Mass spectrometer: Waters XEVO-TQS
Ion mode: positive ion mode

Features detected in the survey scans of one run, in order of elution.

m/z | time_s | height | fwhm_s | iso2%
140.119 | 292 | 7.7e6 | 111 | -
158.169 | 292 | 2.3e6 | 32 | -
176.922 | 292 | 2.3e6 | 12 | -
126.038 | 293 | 2.1e6 | 25 | -
279.522 | 293 | 2.0e6 | 16 | -
165.081 | 293 | 2.0e6 | 8 | -
116.949 | 294 | 3.6e6 | 29 | -
112.085 | 294 | 2.4e6 | 36 | -
84.947 | 294 | 2.4e6 | 17 | -
70.290 | 294 | 2.3e6 | 40 | -
160.921 | 294 | 2.2e6 | 14 | -
139.159 | 294 | 2.1e6 | 10 | -
139.991 | 295 | 7.5e6 | 99 | -
181.275 | 295 | 3.7e6 | 11 | -
123.926 | 295 | 3.2e6 | 5 | -
83.219 | 295 | 3.2e6 | 51 | -
68.689 | 295 | 2.4e6 | 12 | -
113.237 | 295 | 2.1e6 | 15 | -
95.316 | 295 | 2.0e6 | 12 | -
153.304 | 295 | 2.0e6 | 13 | -
139.351 | 296 | 2.8e6 | 15 | -
161.241 | 296 | 2.2e6 | 8 | -
95.572 | 297 | 2.0e6 | 26 | -
148.760 | 297 | 2.0e6 | 11 | -
56.273 | 297 | 2.0e6 | 54 | -
99.028 | 298 | 7.4e6 | 115 | -
69.010 | 298 | 2.4e6 | 15 | -
58.193 | 299 | 4.4e6 | 12 | -
139.927 | 300 | 7.6e6 | 121 | -
280.034 | 300 | 2.6e6 | 35 | -
279.714 | 300 | 2.2e6 | 30 | -
148.888 | 301 | 2.2e6 | 35 | -
180.570 | 302 | 4.8e6 | 67 | -
149.080 | 302 | 2.6e6 | 17 | -
84.627 | 302 | 2.3e6 | 23 | -
279.970 | 302 | 2.0e6 | 17 | -
85.075 | 304 | 2.7e6 | 36 | -
157.849 | 304 | 2.4e6 | 25 | -
97.492 | 305 | 2.1e6 | 25 | -
179.226 | 305 | 2.0e6 | 12 | -
98.068 | 306 | 3.6e6 | 51 | -
85.203 | 306 | 2.5e6 | 33 | -
154.776 | 306 | 2.4e6 | 53 | -
108.565 | 306 | 2.2e6 | 9 | -
123.926 | 307 | 3.0e6 | 25 | -
140.759 | 307 | 2.3e6 | 6 | -
157.593 | 307 | 2.1e6 | 46 | -
56.721 | 308 | 3.4e6 | 118 | -
56.849 | 308 | 3.4e6 | 98 | -
94.676 | 308 | 2.7e6 | 44 | -
81.042 | 308 | 2.1e6 | 49 | -
97.620 | 309 | 2.8e6 | 41 | -
110.165 | 309 | 2.7e6 | 55 | -
80.722 | 309 | 1.9e6 | 33 | -
56.657 | 310 | 3.4e6 | 35 | -
70.162 | 310 | 3.1e6 | 41 | -
109.333 | 310 | 2.0e6 | 8 | -
83.603 | 311 | 2.8e6 | 29 | -
110.485 | 311 | 2.2e6 | 44 | -
119.382 | 311 | 2.1e6 | 27 | -
140.055 | 312 | 6.6e6 | 150 | -
56.593 | 312 | 3.2e6 | 50 | -
154.904 | 312 | 2.3e6 | 31 | -
180.698 | 314 | 4.3e6 | 9 | -
58.321 | 314 | 2.2e6 | 41 | -
155.096 | 314 | 2.1e6 | 60 | -
161.177 | 315 | 2.1e6 | 13 | -
160.665 | 316 | 2.7e6 | 14 | -
81.939 | 317 | 2.4e6 | 10 | -
68.689 | 317 | 2.4e6 | 55 | -
68.882 | 317 | 2.0e6 | 24 | -
56.465 | 318 | 2.5e6 | 21 | -
142.807 | 318 | 2.4e6 | 33 | -
302.180 | 319 | 2.8e6 | 11 | -
124.118 | 319 | 2.6e6 | 20 | -
155.160 | 319 | 2.2e6 | 10 | -
302.244 | 319 | 2.2e6 | 16 | -
101.908 | 320 | 3.7e6 | 10 | -
102.036 | 320 | 3.3e6 | 7 | -
301.860 | 320 | 3.2e6 | 11 | -
152.792 | 320 | 3.0e6 | 56 | -
302.308 | 320 | 3.0e6 | 11 | -
301.668 | 320 | 2.6e6 | 15 | -
102.100 | 320 | 2.5e6 | 12 | -
69.138 | 320 | 2.4e6 | 12 | -
154.520 | 320 | 2.0e6 | 21 | -
110.677 | 321 | 6.5e6 | 14 | -
302.052 | 321 | 3.2e6 | 10 | -
101.972 | 321 | 2.8e6 | 12 | -
112.917 | 321 | 2.1e6 | 26 | -
137.367 | 321 | 2.1e6 | 57 | -
149.016 | 321 | 2.0e6 | 14 | -
301.924 | 322 | 3.1e6 | 11 | -
111.381 | 322 | 2.7e6 | 113 | -
301.796 | 322 | 2.5e6 | 14 | -
102.292 | 322 | 2.5e6 | 14 | -
102.164 | 322 | 2.5e6 | 14 | -
176.858 | 322 | 2.1e6 | 13 | -
95.572 | 322 | 2.0e6 | 17 | -
181.211 | 323 | 4.0e6 | 37 | -
